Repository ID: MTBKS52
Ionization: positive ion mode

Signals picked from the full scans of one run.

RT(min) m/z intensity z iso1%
17.50 457.345 2.0e1 - -
17.50 454.450 1.7e1 - -
17.51 546.495 7.1e1 - -
17.51 663.652 5.7e1 - -
17.51 572.513 5.4e1 - -
17.51 599.534 5.3e1 - -
17.51 547.495 4.6e1 - -
17.51 699.635 2.8e1 - -
17.51 500.504 2.7e1 - -
17.51 357.266 2.0e1 - -
17.51 491.428 2.0e1 - -
17.52 628.564 6.3e1 - -
17.52 626.656 3.8e1 - -
17.52 693.701 3.6e1 - -
17.52 495.464 2.6e1 - -
17.52 750.747 2.5e1 - -
17.53 633.607 7.1e1 - -
17.53 551.535 6.9e1 - -
17.53 651.646 6.1e1 - -
17.53 700.661 5.6e1 - -
17.53 544.482 4.0e1 - -
17.53 507.467 3.3e1 - -
17.53 763.499 2.3e1 - -
17.54 532.478 5.7e1 - -
17.54 401.937 4.5e1 - -
17.54 523.489 4.3e1 - -
17.54 487.361 4.1e1 - -
17.54 685.643 3.8e1 - -
17.54 626.543 3.8e1 - -
17.54 484.482 3.4e1 - -
17.54 490.439 3.0e1 - -
17.54 466.433 2.8e1 - -
17.54 505.451 2.7e1 - -
17.54 809.854 2.4e1 - -
17.54 385.290 1.6e1 - -
17.55 567.562 7.2e1 - -
17.55 600.548 6.9e1 - -
17.55 510.499 6.7e1 1 49
17.55 584.601 5.3e1 - -
17.55 561.506 5.1e1 - -
17.55 469.920 5.0e1 - -
17.55 573.498 4.5e1 - -
17.55 541.542 4.2e1 - -
17.55 742.725 3.2e1 - -
17.55 499.498 2.4e1 - -
17.55 625.523 2.4e1 - -
17.55 493.447 2.2e1 - -
17.56 647.624 7.0e1 - -
17.56 605.584 6.9e1 - -
17.56 704.699 6.2e1 - -
17.56 629.569 4.8e1 - -
17.56 484.476 4.4e1 - -
17.56 708.712 4.3e1 - -
17.56 716.702 4.1e1 - -
17.56 673.646 3.5e1 - -
17.56 497.473 3.3e1 - -
17.56 468.446 2.7e1 - -
17.56 603.563 6.3e1 - -
17.56 551.523 6.2e1 - -
17.56 575.527 5.7e1 - -
17.56 706.691 5.3e1 - -
17.56 641.588 4.9e1 - -
17.56 525.518 3.8e1 - -
17.56 381.328 1.7e1 - -
17.56 149.931 1.6e1 - -
17.57 591.566 7.4e1 - -
17.57 601.534 5.3e1 - -
17.57 686.636 5.3e1 - -
17.57 703.661 5.2e1 - -
17.57 653.586 4.2e1 - -
17.57 571.496 3.7e1 - -
17.57 338.342 3.6e1 - -
17.57 480.451 3.3e1 - -
17.57 681.683 2.7e1 - -
17.57 326.876 2.6e1 - -
17.57 438.406 1.8e1 - -
17.57 471.338 1.6e1 - -
17.58 734.763 5.1e1 - -
17.58 413.272 4.7e1 - -
17.58 659.628 4.3e1 - -
17.58 687.658 4.2e1 - -
17.58 732.738 3.9e1 - -
17.58 556.475 2.5e1 - -
17.58 654.695 1.8e1 - -
17.58 456.457 1.6e1 - -
17.58 170.095 1.5e1 - -
17.59 645.601 5.1e1 - -
17.59 682.623 4.4e1 - -
17.60 558.492 5.6e1 - -
17.60 599.516 2.8e1 - -
17.60 519.450 2.5e1 - -
17.60 515.901 1.5e1 - -
17.61 171.185 7.3e1 - -
17.61 102.127 6.6e1 - -
17.61 100.111 3.7e1 - -
17.61 666.811 3.5e1 - -
17.61 494.462 3.2e1 - -
17.61 731.700 2.0e1 - -
17.61 651.849 1.8e1 - -
17.61 871.765 1.6e1 - -
17.62 663.642 5.2e1 - -
17.62 601.544 4.7e1 - -
17.62 558.504 4.0e1 - -
17.62 530.838 2.8e1 - -
17.62 527.533 2.5e1 - -
17.62 804.813 1.9e1 - -
17.63 640.596 6.8e1 - -
17.63 598.616 4.8e1 - -
17.63 605.902 4.7e1 - -
17.63 870.783 4.3e1 - -
17.63 619.435 2.1e1 - -
17.64 533.467 3.7e1 - -
17.64 726.682 3.5e1 - -
17.64 666.823 3.3e1 - -
17.64 896.788 1.7e1 - -
17.65 802.787 6.7e1 1 31
17.65 563.521 5.0e1 - -
17.65 945.826 3.9e1 - -
17.65 720.715 3.9e1 - -
17.65 431.924 3.4e1 - -
17.65 1586.688 2.0e1 - -
17.65 692.834 1.9e1 - -
17.66 1246.758 6.3e1 - -
17.66 469.926 6.0e1 - -
17.66 677.669 5.0e1 - -
17.66 504.456 3.0e1 - -
17.66 242.926 3.0e1 - -
17.66 719.721 2.6e1 - -
17.66 313.235 2.0e1 - -
17.66 582.865 1.9e1 - -
17.66 796.764 1.8e1 - -
17.66 514.871 1.6e1 - -
17.66 1178.770 6.9e1 - -
17.66 673.890 5.0e1 - -
17.66 498.490 4.9e1 - -
17.66 712.657 4.4e1 - -
17.66 730.713 4.3e1 - -
17.66 1081.812 3.1e1 - -
17.66 1210.737 3.0e1 - -
17.66 1111.789 2.7e1 - -
17.67 1314.749 5.1e1 - -
17.67 682.639 4.8e1 - -
17.67 1382.747 3.9e1 - -
17.67 699.658 3.0e1 - -
17.67 922.791 2.8e1 - -
17.67 746.734 2.6e1 - -
17.67 908.804 1.4e1 - -
17.68 597.603 5.8e1 - -
17.68 572.514 5.3e1 - -
17.68 661.646 4.5e1 - -
17.68 605.895 4.1e1 - -
17.68 877.836 3.8e1 - -
17.68 1450.736 3.3e1 - -
17.68 611.522 2.8e1 - -
17.68 567.902 2.5e1 - -
17.68 1353.736 1.5e1 - -
17.69 628.567 7.0e1 - -
17.69 675.648 5.2e1 - -
17.69 809.853 4.9e1 - -
17.69 547.495 4.6e1 - -
17.69 401.940 4.3e1 - -
17.69 728.703 4.0e1 - -
17.69 839.841 3.4e1 - -
17.69 511.505 2.8e1 - -
17.69 718.834 2.2e1 - -
17.69 1280.722 1.6e1 - -
17.69 557.582 1.4e1 - -
17.70 611.618 6.0e1 - -
17.70 673.636 5.2e1 - -
17.70 741.867 5.1e1 - -
17.70 537.915 4.8e1 - -
17.70 482.474 3.0e1 - -
17.70 1217.759 2.9e1 - -
17.70 497.487 2.4e1 - -
17.71 600.552 6.2e1 - -
17.71 686.649 5.6e1 - -
17.71 716.691 5.6e1 - -
17.71 589.541 5.2e1 - -
17.71 741.881 5.0e1 - -
17.71 615.555 4.9e1 - -
17.71 673.882 4.1e1 - -
17.71 1518.705 2.2e1 - -
17.71 787.844 2.1e1 - -
17.71 102.090 1.5e1 - -
17.72 666.665 7.3e1 - -
17.72 534.502 6.7e1 - -
17.72 704.704 6.1e1 - -
17.72 640.578 5.8e1 - -
17.72 601.536 5.2e1 - -
17.72 583.590 4.7e1 - -
17.72 695.677 4.2e1 - -
17.72 518.464 3.7e1 - -
17.72 701.664 3.2e1 - -
17.72 808.802 2.5e1 - -
17.72 1081.799 2.4e1 - -
17.72 463.396 1.6e1 - -
17.72 944.808 1.5e1 - -
17.72 603.554 7.2e1 - -
17.72 642.579 6.9e1 - -
17.72 647.610 5.1e1 - -
17.72 710.648 3.1e1 - -
17.72 667.557 3.1e1 - -
17.72 519.472 3.0e1 - -
17.72 738.681 2.2e1 - -
17.72 604.873 1.7e1 - -
17.73 553.554 6.7e1 - -
17.73 645.605 6.7e1 - -
17.73 600.544 5.6e1 - -
17.73 698.661 4.9e1 - -
17.73 496.479 4.6e1 - -
17.73 521.472 4.0e1 - -
17.73 559.489 3.9e1 - -
17.73 406.331 3.9e1 - -
17.73 487.359 2.4e1 - -
17.74 522.496 7.4e1 - -
17.74 551.523 7.0e1 - -
17.74 565.542 6.9e1 - -
17.74 633.602 6.9e1 - -
17.74 670.617 6.5e1 1 65
17.74 598.620 5.7e1 - -
17.74 575.525 5.5e1 - -
17.74 585.507 4.4e1 - -
17.74 547.486 4.1e1 - -
17.74 687.656 3.7e1 - -
17.74 694.498 3.3e1 - -
17.74 945.827 2.9e1 - -
17.74 530.469 2.6e1 - -
17.74 464.425 2.3e1 - -
17.75 706.709 5.4e1 - -
17.75 532.487 4.7e1 - -
17.75 657.603 4.6e1 - -
17.75 533.475 3.6e1 - -
17.75 413.270 3.2e1 - -
17.75 495.464 2.8e1 - -
17.76 563.528 6.5e1 - -
17.76 589.535 6.1e1 - -
17.76 665.651 5.5e1 - -
17.76 535.496 4.6e1 - -
17.76 541.550 3.9e1 - -
17.76 685.438 3.6e1 - -
17.76 530.841 2.3e1 - -
17.76 503.432 2.0e1 - -
17.77 553.541 6.4e1 - -
17.77 730.701 4.7e1 - -
17.77 518.473 4.2e1 - -
17.77 506.469 4.2e1 - -
17.77 480.449 3.4e1 - -
17.77 519.456 3.2e1 - -
17.77 326.883 2.2e1 - -
17.77 658.630 7.2e1 - -
17.77 614.559 7.1e1 - -
17.77 549.515 6.1e1 - -
17.77 537.515 5.0e1 - -
17.77 498.501 4.6e1 - -
17.77 573.508 4.5e1 - -
17.77 555.556 4.3e1 - -
17.77 544.483 3.9e1 - -
17.77 507.456 3.2e1 - -
17.77 740.686 2.8e1 - -
17.77 470.476 2.1e1 - -
17.78 577.536 6.6e1 - -
17.78 539.527 6.0e1 - -
17.78 663.648 5.8e1 - -
17.78 545.478 3.0e1 - -
17.79 623.630 6.4e1 - -
17.79 560.506 6.2e1 - -
17.79 724.674 2.9e1 - -
17.82 462.814 6.9e1 - -
17.82 103.506 6.8e1 - -
17.82 156.989 4.5e1 - -
17.82 296.882 4.4e1 - -
17.82 104.505 4.3e1 - -
17.83 117.961 6.9e1 - -
17.83 178.991 3.8e1 - -
17.83 108.962 3.3e1 - -
17.83 245.883 2.8e1 - -
17.83 124.956 2.6e1 - -
17.83 109.967 3.4e1 - -
17.84 282.909 7.2e1 - -
17.84 126.969 6.4e1 - -
17.84 239.890 5.5e1 - -
17.84 130.010 2.0e1 - -
17.85 259.881 6.9e1 - -
17.85 163.994 3.4e1 - -
17.85 127.964 2.1e1 - -
17.86 140.952 4.2e1 - -
17.87 213.891 5.9e1 - -
17.87 328.889 3.2e1 - -
17.87 313.911 1.4e1 - -
17.88 213.888 6.2e1 - -
17.88 110.519 4.1e1 - -
17.88 358.813 4.1e1 - -
17.88 253.909 1.9e1 - -
17.88 174.957 7.4e1 - -
17.88 139.923 2.6e1 - -
17.88 413.750 1.6e1 - -
17.89 294.862 6.4e1 - -
17.89 293.860 5.7e1 - -
17.89 437.778 1.6e1 - -
17.90 112.959 6.2e1 - -
17.90 201.976 4.9e1 - -
17.90 370.835 3.1e1 - -
17.91 299.905 5.8e1 - -
17.91 359.806 2.0e1 - -
17.91 494.718 1.6e1 - -
17.92 155.987 2.6e1 - -
17.92 318.797 2.4e1 - -
17.92 127.969 2.3e1 - -
17.92 217.863 1.3e1 - -
17.92 591.651 1.2e1 - -
17.93 263.866 4.9e1 - -
17.93 363.792 4.8e1 - -
17.93 153.951 2.8e1 - -
17.93 480.713 1.9e1 - -
17.93 176.975 1.8e1 - -
17.93 138.964 1.8e1 - -
17.94 109.021 2.2e1 - -
17.94 137.990 1.8e1 - -
17.94 211.924 1.2e1 - -
17.95 422.778 1.6e1 - -
17.95 425.780 1.4e1 - -
17.95 148.472 1.3e1 - -
17.96 235.947 2.1e1 - -
17.96 103.960 1.5e1 - -
17.96 105.960 1.3e1 - -
17.97 185.959 7.1e1 - -
17.97 171.992 6.3e1 - -
17.97 305.863 6.0e1 - -
17.97 210.923 5.9e1 - -
17.97 133.973 3.4e1 - -
17.97 578.671 2.4e1 - -
17.97 127.453 2.3e1 - -
17.98 236.946 3.7e1 - -
17.98 184.977 3.6e1 - -
17.98 455.767 3.4e1 - -
17.98 241.393 1.8e1 - -
17.98 136.462 1.7e1 - -
17.98 572.668 1.5e1 - -
17.98 124.962 1.2e1 - -
17.98 209.912 1.2e1 - -
17.99 134.480 2.7e1 - -
17.99 140.993 1.6e1 - -
17.99 562.665 1.5e1 - -
17.99 122.967 1.2e1 - -
17.99 408.778 3.0e1 - -
17.99 195.919 1.9e1 - -
17.99 529.733 1.5e1 - -
18.00 165.448 6.0e1 1 16
18.00 311.851 1.7e1 - -
18.00 262.857 1.4e1 - -
18.00 322.349 1.3e1 - -
18.01 531.740 2.8e1 - -
18.01 125.471 2.7e1 - -
18.01 345.830 2.5e1 - -
18.01 155.987 2.1e1 - -
18.01 537.716 1.9e1 - -
18.01 426.852 1.6e1 - -
18.02 131.972 2.9e1 - -
18.02 152.993 2.4e1 - -
18.02 225.895 1.9e1 - -
18.02 174.455 1.8e1 - -
18.03 112.958 5.4e1 - -
18.03 140.953 2.2e1 - -
18.03 125.967 1.6e1 - -
18.03 187.960 1.5e1 - -
18.03 235.952 1.5e1 - -
18.03 111.521 1.3e1 - -
18.04 206.429 1.5e1 - -
18.05 414.750 6.4e1 - -
18.05 275.888 3.5e1 - -
18.05 156.973 3.2e1 - -
18.05 136.460 1.6e1 - -
18.05 288.892 1.5e1 - -
18.05 443.759 1.2e1 - -
18.05 439.777 2.0e1 - -
18.05 556.682 1.5e1 - -
18.06 276.893 2.2e1 - -
18.06 531.751 1.7e1 - -
18.06 335.864 1.7e1 - -
18.06 369.738 1.3e1 - -
18.07 114.967 7.4e1 - -
18.07 293.846 6.5e1 - -
18.07 139.964 6.2e1 - -
18.07 336.860 2.3e1 - -
18.07 308.866 2.1e1 - -
18.07 453.782 2.0e1 - -
18.07 339.823 1.3e1 - -
18.08 183.985 2.0e1 - -
18.09 293.850 6.1e1 - -
18.09 153.947 2.3e1 - -
18.09 420.789 1.5e1 - -
18.10 112.958 4.8e1 - -
18.10 410.773 3.4e1 - -
18.10 144.934 2.6e1 - -
18.10 300.901 2.0e1 - -
18.10 287.886 7.4e1 - -
18.11 156.969 2.8e1 - -
18.11 195.919 1.6e1 - -
18.11 137.987 1.3e1 - -
18.11 155.995 1.2e1 - -
